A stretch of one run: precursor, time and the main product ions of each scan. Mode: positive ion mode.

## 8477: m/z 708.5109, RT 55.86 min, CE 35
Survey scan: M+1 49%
-----
607.323|7
608.376|10
663.378|83
664.341|100
-----

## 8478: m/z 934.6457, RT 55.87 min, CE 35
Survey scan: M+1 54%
-----
285.345|39
286.111|19
305.262|14
314.362|40
315.270|15
337.320|100
363.320|22
459.429|7
481.821|13
493.473|8
500.861|11
547.553|24
548.384|16
566.261|21
575.475|46
576.345|29
591.508|13
593.355|10
653.551|12
655.306|7
681.521|22
793.759|9
826.869|14
832.477|7
843.292|10
852.237|21
853.103|22
854.543|8
855.872|8
857.158|23
867.722|8
871.787|18
875.180|15
889.824|13
917.107|45
917.838|7
-----

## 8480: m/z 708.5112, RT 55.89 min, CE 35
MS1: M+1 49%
-----
607.286|9
663.317|100
664.302|22
-----

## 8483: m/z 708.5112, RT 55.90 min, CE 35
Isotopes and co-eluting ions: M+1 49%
-----
607.293|9
608.290|7
663.366|100
664.315|74
-----

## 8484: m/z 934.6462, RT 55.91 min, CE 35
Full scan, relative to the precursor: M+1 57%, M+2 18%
-----
314.201|33
338.280|70
468.389|21
495.535|19
529.170|17
547.403|77
548.659|58
563.271|33
566.326|22
575.358|59
576.444|61
579.499|18
593.449|51
594.458|22
640.507|42
656.269|31
657.449|18
660.691|28
661.483|41
715.708|22
755.383|21
757.116|18
777.693|30
795.507|24
817.744|29
827.803|32
830.468|22
836.568|22
853.390|100
854.073|22
870.960|39
875.078|52
875.698|20
899.555|60
916.404|39
919.313|17
-----

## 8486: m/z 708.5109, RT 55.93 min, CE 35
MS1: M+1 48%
-----
607.285|9
663.353|100
664.327|25
-----

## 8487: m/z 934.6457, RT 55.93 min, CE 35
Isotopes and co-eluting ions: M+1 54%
-----
313.283|100
337.359|87
339.060|5
389.475|8
438.119|4
450.011|3
539.663|3
545.375|9
547.559|20
575.376|65
576.024|6
579.593|4
591.307|10
592.816|10
593.484|5
624.559|6
629.420|6
641.176|6
645.427|4
649.591|3
655.459|5
685.885|6
714.823|5
721.713|4
723.686|4
737.352|19
741.483|7
792.930|4
817.266|9
829.367|7
846.584|3
853.026|3
870.775|11
874.662|4
889.965|10
913.795|12
-----

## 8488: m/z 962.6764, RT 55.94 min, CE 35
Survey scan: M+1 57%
-----
313.276|70
337.245|43
575.415|100
593.421|7
-----

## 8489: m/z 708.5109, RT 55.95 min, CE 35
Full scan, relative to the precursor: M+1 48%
-----
607.289|8
608.443|9
663.343|100
664.300|97
-----

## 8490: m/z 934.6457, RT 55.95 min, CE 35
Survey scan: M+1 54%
-----
335.079|9
337.375|100
389.159|10
439.527|14
469.527|14
478.367|13
500.674|11
502.061|10
518.563|12
543.645|9
547.392|30
548.395|39
565.442|24
567.724|9
575.381|43
576.479|46
577.324|15
585.143|19
593.700|51
657.546|61
685.567|25
709.394|11
710.689|21
729.462|19
741.789|11
754.853|17
779.410|10
833.514|15
835.287|40
844.824|58
871.585|9
872.504|16
877.484|20
889.029|15
916.770|14
917.853|28
-----

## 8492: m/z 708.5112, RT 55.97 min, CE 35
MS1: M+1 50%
-----
607.342|9
663.305|100
664.345|24
-----

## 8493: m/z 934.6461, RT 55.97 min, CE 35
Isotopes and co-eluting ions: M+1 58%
-----
285.183|6
313.263|100
313.898|3
337.321|70
537.415|4
547.273|8
575.313|56
593.242|45
593.901|6
623.611|5
655.228|7
656.491|6
737.370|7
753.112|6
834.056|4
853.540|6
871.496|6
-----

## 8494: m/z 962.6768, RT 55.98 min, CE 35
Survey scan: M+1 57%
-----
313.291|70
337.314|41
575.443|100
593.556|8
-----

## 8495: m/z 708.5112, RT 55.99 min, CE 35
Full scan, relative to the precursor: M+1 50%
-----
607.341|7
608.351|10
663.329|76
664.353|100
-----

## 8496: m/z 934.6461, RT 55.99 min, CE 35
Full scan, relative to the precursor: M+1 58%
-----
312.721|17
313.383|77
337.333|74
338.315|23
384.958|12
441.952|14
489.482|11
496.381|25
548.614|14
573.735|11
575.723|100
576.413|60
593.432|24
594.555|12
603.269|22
610.522|14
624.962|20
625.778|14
632.961|24
653.469|24
655.314|19
657.550|26
678.795|47
711.254|13
731.531|16
737.358|22
741.317|23
760.394|12
777.681|18
791.562|31
813.582|18
832.330|24
853.558|51
889.760|19
917.491|22
918.796|22
-----

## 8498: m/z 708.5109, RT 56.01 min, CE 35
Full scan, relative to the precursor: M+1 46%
-----
607.307|9
663.349|100
664.334|27
-----

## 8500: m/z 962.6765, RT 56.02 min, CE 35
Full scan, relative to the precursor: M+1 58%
-----
313.358|67
337.260|40
575.390|100
593.350|10
-----

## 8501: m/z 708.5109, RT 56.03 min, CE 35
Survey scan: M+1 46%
-----
607.337|6
608.377|9
663.323|67
664.357|100
-----

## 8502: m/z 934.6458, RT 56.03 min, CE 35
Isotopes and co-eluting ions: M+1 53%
-----
313.383|20
337.321|40
338.027|22
496.742|31
513.245|18
547.449|42
548.260|19
575.616|95
576.642|58
591.546|16
593.135|67
594.327|65
595.476|39
618.987|21
638.509|20
654.137|22
657.443|57
681.495|39
683.501|43
694.902|21
737.862|95
751.594|21
807.329|18
817.213|37
827.289|17
830.569|40
835.754|26
843.570|18
849.597|24
853.577|100
871.318|49
889.679|54
898.534|30
917.259|49
918.103|41
919.406|29
-----

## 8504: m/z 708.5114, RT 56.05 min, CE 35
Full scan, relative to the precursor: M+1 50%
-----
607.303|9
608.451|3
663.322|100
664.418|28
-----

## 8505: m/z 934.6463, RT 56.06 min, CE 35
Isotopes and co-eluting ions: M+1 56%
-----
313.247|100
337.204|50
339.092|6
341.180|5
408.667|5
453.265|5
484.207|4
547.355|39
563.231|3
564.774|4
575.404|100
578.350|5
591.544|4
593.099|40
602.193|5
603.123|4
655.459|15
704.759|7
715.536|10
719.663|5
737.438|4
741.569|3
762.431|5
768.792|4
772.840|3
853.181|6
871.491|15
889.360|10
899.633|6
902.472|6
915.659|7
916.602|9
-----

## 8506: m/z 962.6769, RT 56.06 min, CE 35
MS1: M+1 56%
-----
313.333|67
337.296|42
575.416|100
592.999|4
593.622|7
-----

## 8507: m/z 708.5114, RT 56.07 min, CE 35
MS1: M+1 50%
-----
607.305|9
608.414|9
663.358|100
664.331|89
-----

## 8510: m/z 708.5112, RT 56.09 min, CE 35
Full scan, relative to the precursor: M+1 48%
-----
607.287|9
608.275|3
663.303|100
664.341|28
-----

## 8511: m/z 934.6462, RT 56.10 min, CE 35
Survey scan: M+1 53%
-----
285.155|6
313.369|100
337.225|62
337.858|5
416.773|4
547.398|32
575.472|100
576.586|12
582.417|3
593.017|38
593.813|17
629.149|10
630.531|5
651.579|3
661.474|5
683.677|6
684.636|5
688.246|5
703.602|10
719.711|4
737.530|10
774.830|9
835.782|4
850.597|3
852.462|7
870.411|7
871.578|13
878.386|3
901.548|6
914.746|17
915.805|14
916.925|6
-----

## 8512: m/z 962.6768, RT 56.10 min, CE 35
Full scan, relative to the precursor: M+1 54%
-----
313.290|69
337.291|42
575.396|100
593.457|10
-----

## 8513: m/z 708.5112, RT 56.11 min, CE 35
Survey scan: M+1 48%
-----
607.323|9
608.336|9
663.325|100
664.336|88
-----

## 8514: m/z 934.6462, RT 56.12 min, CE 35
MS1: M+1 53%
-----
313.337|99
337.330|100
397.276|9
444.993|12
479.350|11
499.153|10
547.435|29
548.505|14
575.678|55
576.496|53
591.438|18
592.521|35
593.960|18
652.804|21
657.353|24
683.506|49
684.471|15
696.508|18
701.750|16
703.688|21
719.351|19
720.771|10
735.965|13
737.280|17
738.235|10
755.156|20
771.737|12
772.983|16
825.559|10
835.245|16
853.863|10
871.400|53
872.432|14
875.291|11
917.058|17
918.935|11
-----

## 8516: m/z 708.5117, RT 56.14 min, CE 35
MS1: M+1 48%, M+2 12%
-----
607.282|10
608.302|3
663.327|100
664.312|26
-----

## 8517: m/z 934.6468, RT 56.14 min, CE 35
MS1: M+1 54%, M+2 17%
-----
313.354|100
319.238|5
337.347|72
407.292|6
575.407|45
592.950|38
593.597|20
609.521|10
616.643|8
655.324|3
656.134|13
701.721|7
732.548|8
736.983|9
754.801|14
773.676|4
827.463|4
829.357|10
835.816|6
871.561|9
889.604|7
890.819|3
902.300|5
915.945|10
-----

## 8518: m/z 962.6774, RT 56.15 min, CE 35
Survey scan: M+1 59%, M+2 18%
-----
313.309|66
337.251|39
575.388|100
593.487|10
-----

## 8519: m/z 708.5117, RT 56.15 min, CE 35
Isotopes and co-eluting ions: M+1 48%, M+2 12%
-----
607.271|8
608.381|10
663.386|100
664.281|95
-----

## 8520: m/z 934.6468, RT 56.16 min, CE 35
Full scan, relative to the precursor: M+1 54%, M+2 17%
-----
285.212|25
286.266|23
314.390|48
326.127|20
336.825|73
355.186|30
417.096|33
476.890|45
479.396|22
547.548|72
567.476|14
575.634|50
576.571|29
584.392|34
589.057|18
592.557|77
593.161|91
594.442|100
618.254|22
681.445|24
687.973|19
735.524|28
736.563|50
746.014|38
754.165|45
774.553|20
775.746|25
789.876|21
836.029|37
854.266|42
861.318|55
871.191|22
885.743|26
903.175|42
915.977|14
917.339|45
-----

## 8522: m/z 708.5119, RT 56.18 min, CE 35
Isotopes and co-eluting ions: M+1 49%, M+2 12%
-----
607.272|9
663.353|100
664.335|25
-----

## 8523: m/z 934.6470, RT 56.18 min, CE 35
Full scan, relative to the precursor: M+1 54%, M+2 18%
-----
285.157|12
299.278|4
313.323|100
326.967|5
337.398|40
411.424|11
414.942|5
415.813|3
505.404|10
529.643|12
547.913|11
575.548|60
592.510|28
593.479|16
612.915|7
630.260|8
679.593|4
683.396|8
686.714|7
753.241|9
795.456|4
811.501|5
853.643|25
871.025|20
871.710|5
877.972|4
915.959|13
-----

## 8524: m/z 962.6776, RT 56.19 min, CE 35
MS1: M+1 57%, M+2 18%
-----
313.326|60
337.369|39
575.463|100
593.391|11
-----

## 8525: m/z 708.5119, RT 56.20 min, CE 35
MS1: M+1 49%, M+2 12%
-----
607.276|8
608.275|10
663.367|100
664.302|90
-----

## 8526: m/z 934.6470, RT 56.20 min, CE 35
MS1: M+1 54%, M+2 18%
-----
285.256|38
313.325|45
337.208|25
351.389|18
416.255|15
541.281|16
548.728|17
564.820|21
576.533|100
627.499|28
655.298|21
657.408|15
658.227|17
659.476|36
687.762|20
689.877|18
699.796|22
709.078|18
759.794|26
793.831|22
799.725|45
804.622|40
811.207|29
853.615|16
854.830|21
857.637|18
859.336|22
871.562|20
872.216|20
878.995|22
889.404|21
890.070|24
891.747|25
898.660|23
916.986|41
918.682|15
-----

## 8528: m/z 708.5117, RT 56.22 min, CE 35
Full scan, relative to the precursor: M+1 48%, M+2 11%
-----
607.295|10
608.421|3
663.358|100
664.327|31
-----

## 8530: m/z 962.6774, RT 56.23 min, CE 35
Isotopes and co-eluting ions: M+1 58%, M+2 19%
-----
313.283|61
337.395|42
575.431|100
593.317|11
-----

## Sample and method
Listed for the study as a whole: Physcomitrium patens, blank sample
MS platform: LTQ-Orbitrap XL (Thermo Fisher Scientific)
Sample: organism: Physcomitrium patens; strain: Gransden; treatment: 34S treatment; tissue: gametophore
Project: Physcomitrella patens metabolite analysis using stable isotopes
